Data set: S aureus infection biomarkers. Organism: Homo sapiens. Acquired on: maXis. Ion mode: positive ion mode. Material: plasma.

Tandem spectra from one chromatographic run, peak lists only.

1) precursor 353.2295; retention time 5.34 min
{"peaks": [[353.229,100],[351.214,6],[331.215,7],[313.198,5],[274.093,5],[246.916,5],[236.238,12],[221.147,5],[141.066,6],[135.080,6],[119.000,5],[81.072,5]]}

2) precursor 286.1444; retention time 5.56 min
{"peaks": [[286.148,5],[270.280,7],[269.125,5],[251.115,12],[203.061,5],[202.056,9],[201.054,100],[200.964,6],[173.060,12],[172.055,5],[171.042,24],[171.013,5],[170.110,5],[143.051,40],[135.045,35],[117.069,5],[115.056,49]]}

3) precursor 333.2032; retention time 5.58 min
{"peaks": [[333.202,100],[331.210,17],[269.097,5],[247.090,6],[199.064,7],[149.062,5],[91.060,7]]}

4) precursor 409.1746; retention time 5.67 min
{"peaks": [[409.174,100],[170.116,6],[145.061,5],[144.080,5],[129.017,7]]}

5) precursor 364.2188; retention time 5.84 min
{"peaks": [[364.217,63],[359.242,18],[278.931,11],[265.266,24],[264.268,100],[262.254,23],[238.909,15],[149.026,11]]}

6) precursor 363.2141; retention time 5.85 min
{"peaks": [[363.214,100],[341.238,5],[265.275,5],[264.272,12],[262.253,7],[206.195,3],[194.953,4],[193.086,5],[149.022,3],[113.015,4]]}

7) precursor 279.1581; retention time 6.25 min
{"peaks": [[240.100,12],[228.976,5],[216.979,20],[198.969,9],[190.963,24],[188.929,4],[184.073,46],[181.028,11],[172.951,6],[167.034,4],[162.945,5],[154.941,5],[150.028,10],[149.024,100],[146.996,5],[136.929,6],[125.001,26],[121.028,8],[118.922,6],[112.993,4],[104.108,11],[98.986,6]]}

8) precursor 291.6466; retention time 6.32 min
{"peaks": [[240.101,9],[234.991,6],[228.978,24],[216.979,56],[210.971,9],[198.970,17],[190.963,38],[185.075,7],[184.074,100],[181.028,6],[180.957,14],[172.953,15],[167.024,8],[162.947,14],[154.945,6],[149.009,14],[136.935,10],[124.997,11],[112.989,7],[104.108,44],[98.986,9],[91.053,10]]}

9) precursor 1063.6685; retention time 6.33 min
{"peaks": [[1063.672,27],[546.346,5],[545.343,26],[544.340,95],[542.321,4],[526.329,5],[522.346,5],[521.343,26],[520.340,100],[502.330,5],[185.077,2],[184.073,41],[104.108,18]]}

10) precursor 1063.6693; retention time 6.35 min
{"peaks": [[546.349,5],[545.347,26],[544.343,94],[542.326,4],[526.332,5],[522.349,5],[521.346,25],[520.343,100],[502.332,6],[185.077,2],[184.073,47],[104.107,22]]}

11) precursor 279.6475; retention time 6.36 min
{"peaks": [[258.043,5],[244.024,6],[240.101,6],[228.977,21],[216.979,56],[210.966,6],[198.968,24],[192.960,6],[190.964,55],[184.073,100],[180.956,7],[172.952,22],[167.022,7],[162.949,9],[154.942,13],[149.012,15],[136.934,15],[131.002,15],[125.000,22],[112.991,14],[104.107,40],[86.097,11]]}

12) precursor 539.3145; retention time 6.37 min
{"peaks": [[503.331,3],[502.334,5],[502.253,2],[484.250,9],[483.248,100],[483.153,2],[474.199,2],[473.195,10],[455.188,2],[443.258,2],[439.229,3],[359.256,2],[337.274,20],[337.206,8],[240.099,3],[216.979,3],[184.073,27],[177.162,2],[146.982,22],[104.108,53],[86.098,6]]}

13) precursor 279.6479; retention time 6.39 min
{"peaks": [[240.035,8],[228.979,19],[219.061,8],[216.979,62],[210.961,7],[198.969,29],[190.963,53],[185.076,10],[184.072,100],[180.955,16],[172.953,18],[167.024,18],[162.942,14],[154.939,10],[149.021,30],[136.931,17],[131.003,9],[124.999,22],[112.992,14],[104.106,46],[94.078,8],[86.099,8]]}

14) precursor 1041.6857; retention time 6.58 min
{"peaks": [[1041.685,17],[548.362,5],[547.358,27],[546.355,90],[528.342,5],[498.346,4],[497.342,23],[496.339,100],[478.330,6],[258.110,2],[185.077,2],[184.073,45],[104.107,20]]}

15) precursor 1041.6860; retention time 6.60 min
{"peaks": [[1041.686,11],[548.363,5],[547.359,22],[546.355,83],[544.339,6],[528.344,6],[519.324,2],[518.323,8],[498.347,4],[497.342,22],[496.339,100],[478.327,6],[459.249,4],[185.075,4],[184.073,60],[104.107,27]]}

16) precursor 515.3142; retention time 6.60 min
{"peaks": [[479.331,3],[478.327,13],[478.267,3],[467.203,3],[460.249,7],[459.248,100],[449.198,5],[419.189,2],[415.224,3],[334.960,3],[314.278,4],[313.274,25],[296.944,3],[240.099,4],[216.978,10],[198.967,4],[184.073,13],[146.982,22],[105.112,3],[104.107,50],[86.095,5]]}

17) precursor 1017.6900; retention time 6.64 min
{"peaks": [[1017.686,7],[544.339,4],[524.357,4],[523.362,10],[522.357,34],[522.273,2],[520.335,5],[519.326,5],[518.319,6],[504.338,3],[498.349,3],[497.342,8],[496.339,46],[485.263,3],[478.328,4],[186.078,2],[185.075,11],[184.073,100],[104.109,15]]}

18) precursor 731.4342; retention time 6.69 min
{"peaks": [[731.434,100],[544.337,3],[504.347,2],[485.268,4],[485.191,2],[406.226,3],[405.225,19],[385.213,2],[351.201,2],[350.206,4],[349.198,27],[349.119,2],[291.195,2],[184.075,7],[178.124,2],[104.107,5],[86.098,2]]}

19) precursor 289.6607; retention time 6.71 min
{"peaks": [[274.014,30],[272.994,8],[270.966,17],[256.006,92],[252.956,23],[240.101,14],[237.994,27],[232.952,23],[231.931,13],[216.980,17],[214.940,100],[206.930,11],[196.931,25],[190.963,10],[188.926,29],[184.075,48],[181.023,15],[178.919,8],[164.985,10],[125.001,34],[104.106,13],[86.100,9]]}

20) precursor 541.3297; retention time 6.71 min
{"peaks": [[505.351,4],[504.344,15],[504.278,3],[501.231,2],[486.266,9],[485.264,100],[476.219,2],[475.210,12],[445.271,2],[441.235,2],[340.292,3],[339.288,26],[339.220,5],[240.099,4],[228.979,2],[216.978,5],[184.074,19],[181.026,3],[146.982,18],[105.111,3],[104.108,59],[86.098,3]]}

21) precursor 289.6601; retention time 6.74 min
{"peaks": [[274.985,9],[274.015,23],[272.990,15],[270.968,19],[256.003,73],[252.958,15],[240.960,8],[240.099,10],[237.995,31],[232.952,24],[228.980,10],[216.979,12],[215.945,9],[214.941,100],[206.928,7],[196.932,20],[188.925,29],[184.074,40],[181.024,12],[164.990,9],[125.000,12],[104.108,16]]}

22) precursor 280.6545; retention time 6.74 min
{"peaks": [[258.042,5],[254.995,7],[246.989,8],[244.025,6],[228.979,20],[216.979,58],[208.975,5],[198.969,21],[192.958,14],[190.963,68],[184.074,100],[180.959,10],[172.954,15],[162.944,10],[154.939,10],[149.014,14],[136.932,13],[130.999,8],[125.000,20],[112.991,18],[104.107,38],[86.099,9]]}

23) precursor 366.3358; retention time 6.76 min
{"peaks": [[366.337,5],[309.273,4],[308.265,21],[307.262,100],[307.208,3],[131.082,3],[123.114,4],[122.110,4],[121.105,4],[113.061,3],[109.104,7],[105.072,9],[99.040,3],[95.087,13]]}

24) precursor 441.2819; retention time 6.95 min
{"peaks": [[441.282,100],[439.217,8],[395.245,6],[287.240,20],[269.228,7],[251.202,7],[189.162,7],[189.126,11],[188.163,6],[187.147,6],[185.130,8],[184.069,9],[175.146,6],[155.009,7],[135.116,6],[133.088,6],[131.085,7],[121.102,7],[104.108,6],[98.983,6],[85.029,6],[84.047,7]]}

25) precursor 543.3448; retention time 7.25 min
{"peaks": [[507.364,3],[506.360,7],[488.287,5],[487.279,100],[477.228,2],[443.255,3],[342.308,3],[341.304,22],[334.961,3],[296.946,2],[240.102,2],[216.978,5],[184.073,9],[146.982,18],[104.107,38]]}

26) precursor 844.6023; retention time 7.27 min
{"peaks": [[548.358,5],[547.355,27],[546.352,100],[489.285,4],[488.282,21],[487.279,83],[146.982,4],[104.107,28]]}

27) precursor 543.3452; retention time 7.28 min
{"peaks": [[507.367,2],[506.357,6],[488.284,7],[487.279,100],[483.251,3],[443.252,4],[341.305,30],[216.979,3],[184.073,17],[146.981,18],[104.107,40],[86.094,3]]}

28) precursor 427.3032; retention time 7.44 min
{"peaks": [[427.304,100],[337.200,6],[337.163,6],[319.198,6],[239.017,5],[165.093,17],[145.103,6],[129.020,26],[121.102,6]]}

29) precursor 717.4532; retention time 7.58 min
{"peaks": [[717.454,100],[471.315,4],[411.063,4],[321.243,6],[251.148,4],[185.079,4],[184.075,13],[141.090,4]]}

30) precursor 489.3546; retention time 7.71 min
{"peaks": [[489.355,100],[487.337,14],[487.268,3],[430.327,3],[319.267,3],[251.054,3],[246.161,3],[211.097,4],[133.098,6]]}

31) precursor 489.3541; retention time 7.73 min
{"peaks": [[489.352,100],[487.335,11],[375.172,4],[363.172,3],[355.265,3],[307.118,3],[201.097,3],[184.065,3],[149.131,3],[143.038,3],[119.088,3]]}

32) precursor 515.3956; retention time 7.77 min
{"peaks": [[513.354,9],[405.251,19],[388.244,10],[387.242,65],[369.230,5],[350.756,9],[350.259,26],[332.219,16],[331.216,100],[314.208,8],[313.275,12],[313.205,37],[295.202,7],[240.243,5],[239.241,6],[231.143,17],[223.049,80],[223.012,6],[167.022,19],[149.013,17],[131.002,10],[109.100,6]]}

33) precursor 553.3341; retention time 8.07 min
{"peaks": [[553.334,100],[483.282,2],[467.290,3],[466.285,13],[465.282,53],[454.245,2],[453.249,4],[399.196,2],[383.203,5],[381.189,3],[365.194,8],[354.195,3],[353.192,13],[337.197,8],[281.104,1],[253.103,1],[235.093,2],[185.073,2],[184.072,17],[125.000,1],[104.107,3],[86.094,1]]}

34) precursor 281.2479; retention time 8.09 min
{"peaks": [[226.895,14],[224.140,7],[212.148,6],[211.135,32],[210.127,23],[169.092,5],[135.103,14],[134.096,100],[133.103,11],[119.071,9],[109.103,8],[93.069,5]]}

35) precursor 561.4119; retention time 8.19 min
{"peaks": [[561.412,100],[559.524,3],[559.392,13],[558.367,2],[544.411,1],[543.398,3],[542.399,1],[541.392,2],[443.325,1],[361.232,2],[340.250,3],[339.251,14],[338.238,6],[337.236,18],[336.216,2],[335.216,1],[302.216,1],[283.184,1],[281.173,4],[280.160,1],[247.153,1],[184.071,1]]}

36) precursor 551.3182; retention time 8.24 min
{"peaks": [[551.319,100],[465.278,5],[464.271,24],[463.267,82],[454.245,3],[453.244,12],[397.183,3],[384.207,3],[383.204,9],[379.171,7],[366.194,5],[365.193,24],[355.067,4],[351.178,13],[338.199,5],[337.198,25],[299.062,4],[285.010,5],[281.099,4],[235.094,7],[225.043,5],[223.063,6]]}

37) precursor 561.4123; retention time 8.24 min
{"peaks": [[561.411,100],[559.528,1],[559.406,5],[559.323,2],[559.138,8],[558.394,1],[544.411,2],[543.399,4],[407.235,1],[358.078,1],[352.267,1],[340.246,1],[339.249,3],[338.236,4],[337.234,4],[281.175,5],[281.147,1],[279.160,2],[247.163,3],[215.021,1],[176.076,2],[95.085,1]]}

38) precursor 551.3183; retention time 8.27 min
{"peaks": [[551.317,100],[466.280,4],[465.281,9],[464.270,19],[463.265,74],[454.253,2],[453.246,12],[384.210,6],[383.206,29],[379.169,8],[366.189,7],[365.191,35],[353.195,3],[339.205,3],[338.200,19],[337.198,72],[299.110,4],[299.060,3],[281.103,5],[236.097,3],[235.094,13],[223.062,3]]}

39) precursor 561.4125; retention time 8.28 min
{"peaks": [[561.411,100],[559.395,15],[558.389,3],[544.412,2],[543.408,4],[542.391,2],[383.190,2],[340.255,3],[339.252,23],[339.193,2],[337.227,6],[293.173,2],[284.193,2],[283.186,21],[282.179,3],[281.173,36],[203.005,2],[184.073,2],[137.131,2],[129.072,2],[129.020,2],[91.055,2]]}

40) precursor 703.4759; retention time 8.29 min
{"peaks": [[703.475,100],[701.497,1],[701.383,1],[575.394,1],[419.248,1],[399.186,1],[391.248,5],[360.192,1],[341.170,1],[336.217,1],[335.221,6],[295.219,1],[288.062,1],[263.237,1],[217.096,1],[206.021,1],[194.011,1],[185.072,1],[184.073,4],[139.113,1]]}

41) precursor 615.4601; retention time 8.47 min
{"peaks": [[615.457,100],[613.441,64],[540.009,5],[531.285,5],[456.010,4],[341.309,5],[337.239,7],[335.218,7],[207.102,7],[173.128,6],[139.067,4],[93.060,5],[81.073,5]]}

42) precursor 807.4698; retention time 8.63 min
{"peaks": [[807.473,100],[805.523,3],[723.361,7],[608.333,7],[607.337,7],[495.289,7],[467.298,6],[449.290,4],[351.157,5],[351.131,6],[349.199,5],[339.263,3],[333.220,4],[184.074,11],[184.044,4]]}

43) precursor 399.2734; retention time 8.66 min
{"peaks": [[158.018,3],[157.013,30],[140.004,7],[139.003,100],[112.010,3],[111.007,18]]}

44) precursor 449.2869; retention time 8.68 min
{"peaks": [[449.284,100],[415.361,11],[365.196,26],[293.242,6],[258.226,5],[229.200,6],[226.151,6],[223.170,8],[204.965,6],[201.129,7],[175.153,11],[173.131,9],[161.136,8],[151.113,6],[147.113,9],[133.101,6]]}

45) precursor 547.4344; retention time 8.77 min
{"peaks": [[547.432,9],[545.416,20],[544.423,9],[544.388,6],[484.438,5],[433.343,6],[433.310,6],[313.256,9],[292.227,6],[265.219,6],[263.200,6],[260.051,5],[255.209,6],[215.177,8],[187.112,9],[177.095,11],[165.090,100],[149.135,6],[147.122,8],[137.130,10],[135.123,5],[104.104,7]]}

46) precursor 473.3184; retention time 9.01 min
{"peaks": [[418.256,5],[417.258,16],[413.265,3],[363.169,3],[362.195,26],[361.195,100],[361.134,3],[308.115,3],[307.141,3],[307.099,4],[306.132,13],[305.131,75],[305.082,3],[292.343,3],[251.042,3],[250.068,4],[249.068,42],[235.170,3],[171.010,4],[95.084,4]]}

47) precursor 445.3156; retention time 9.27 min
{"peaks": [[443.344,5],[360.030,5],[359.023,22],[343.985,10],[342.991,6],[341.019,6],[225.044,14],[223.065,7],[213.114,27],[167.056,25],[157.012,24],[149.024,7],[139.000,15],[130.020,7],[129.019,100]]}

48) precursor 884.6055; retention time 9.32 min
{"peaks": [[884.609,100],[537.334,2],[370.306,2],[369.300,3],[369.192,4],[184.070,2]]}

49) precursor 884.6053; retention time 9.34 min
{"peaks": [[884.607,100],[537.336,3],[369.291,7],[313.012,3],[264.266,5],[184.076,6]]}

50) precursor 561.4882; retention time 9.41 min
{"peaks": [[561.484,10],[559.471,10],[559.374,3],[546.486,3],[545.480,4],[542.493,4],[516.498,4],[403.368,3],[327.335,11],[321.273,4],[310.311,87],[309.328,18],[299.306,11],[282.280,100],[281.294,15],[173.131,4],[163.148,3],[145.104,11],[135.122,3],[119.088,4],[109.102,3],[81.075,3]]}

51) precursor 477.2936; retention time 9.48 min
{"peaks": [[366.172,4],[365.168,26],[364.178,2],[363.168,2],[310.106,9],[309.105,51],[307.112,3],[271.055,8],[254.046,13],[253.043,100],[252.055,2],[251.052,4],[177.013,2],[171.022,2],[147.118,9]]}

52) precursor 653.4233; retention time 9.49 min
{"peaks": [[653.419,100],[552.548,6],[523.306,6],[388.195,6],[341.316,10],[333.149,6],[332.140,14],[331.126,12],[324.294,7],[314.123,6],[313.126,31],[282.279,6],[253.106,7],[241.191,5],[231.072,8],[175.012,7]]}

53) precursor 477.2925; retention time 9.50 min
{"peaks": [[365.167,9],[363.170,3],[310.109,10],[309.106,39],[308.111,2],[307.101,3],[271.053,9],[254.047,13],[253.041,100],[252.052,2],[251.044,4],[171.015,3],[147.116,12],[91.054,3]]}

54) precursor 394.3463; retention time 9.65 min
{"peaks": [[394.345,100],[355.247,3],[323.255,8],[322.257,8],[150.025,4],[149.024,10],[134.097,10]]}

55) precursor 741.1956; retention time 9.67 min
{"peaks": [[416.037,14],[415.039,19],[361.026,10],[360.030,23],[359.029,61],[355.069,15],[345.971,6],[344.977,20],[341.015,10],[301.059,13],[300.061,27],[299.063,100],[285.009,9],[281.051,12],[240.096,7],[239.095,36],[226.045,9],[225.043,26],[221.083,7],[168.057,8],[167.055,46],[149.046,16]]}

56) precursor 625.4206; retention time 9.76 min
{"peaks": [[623.031,37],[622.028,100],[559.024,2],[558.013,5],[541.008,5],[540.006,16],[477.990,8],[475.991,4],[455.985,4],[415.972,3],[413.978,2],[393.972,4],[331.131,5]]}

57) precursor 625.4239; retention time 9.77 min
{"peaks": [[623.031,33],[622.029,100],[558.017,4],[541.009,5],[540.008,14],[477.990,6],[475.993,4],[455.987,4],[415.974,2],[413.977,2],[393.970,4],[331.953,3],[331.132,4]]}

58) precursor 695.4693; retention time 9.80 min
{"peaks": [[695.471,100],[636.425,1],[612.383,1],[612.358,1],[611.386,3],[611.353,3],[565.368,4],[552.360,2],[551.354,5],[384.213,4],[383.204,24],[383.151,2],[337.209,1],[323.193,1],[315.284,2],[314.279,2],[313.275,6],[299.120,1],[190.902,2],[184.074,2],[128.992,1],[121.105,1]]}

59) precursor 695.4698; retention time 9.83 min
{"peaks": [[695.469,100],[612.378,2],[611.376,5],[565.368,4],[552.362,1],[551.357,3],[385.216,1],[384.206,7],[383.204,36],[353.264,1],[323.174,1],[314.274,1],[313.273,5],[299.109,2]]}

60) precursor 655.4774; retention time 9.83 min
{"peaks": [[655.468,3],[638.468,15],[637.470,33],[637.417,5],[554.370,3],[451.266,3],[341.264,8],[315.140,7],[314.278,16],[313.274,100],[313.211,3],[239.235,13],[231.049,3],[213.106,3],[213.040,8],[175.023,5],[158.012,4],[157.013,33],[139.003,31],[129.018,10],[123.118,4],[95.086,5]]}

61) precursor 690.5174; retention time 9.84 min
{"peaks": [[638.463,7],[637.460,21],[315.286,7],[314.281,19],[313.272,100],[271.925,5],[257.253,7],[213.113,34],[213.088,6],[190.902,10],[157.016,10],[149.067,6],[138.900,5],[129.019,24]]}

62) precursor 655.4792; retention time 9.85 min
{"peaks": [[638.468,16],[637.469,37],[619.414,5],[553.374,5],[451.249,4],[341.279,7],[315.147,7],[314.283,11],[313.274,100],[213.038,9],[193.119,4],[175.024,4],[158.013,5],[157.013,27],[139.004,25],[129.019,8],[95.090,5],[81.072,4]]}

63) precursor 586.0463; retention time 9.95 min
{"peaks": [[586.044,22],[559.018,21],[558.018,100],[538.016,5],[496.994,6],[475.999,15],[455.999,9],[393.962,13],[391.978,5],[300.031,6],[290.926,5],[267.946,9],[145.105,7],[137.058,5]]}
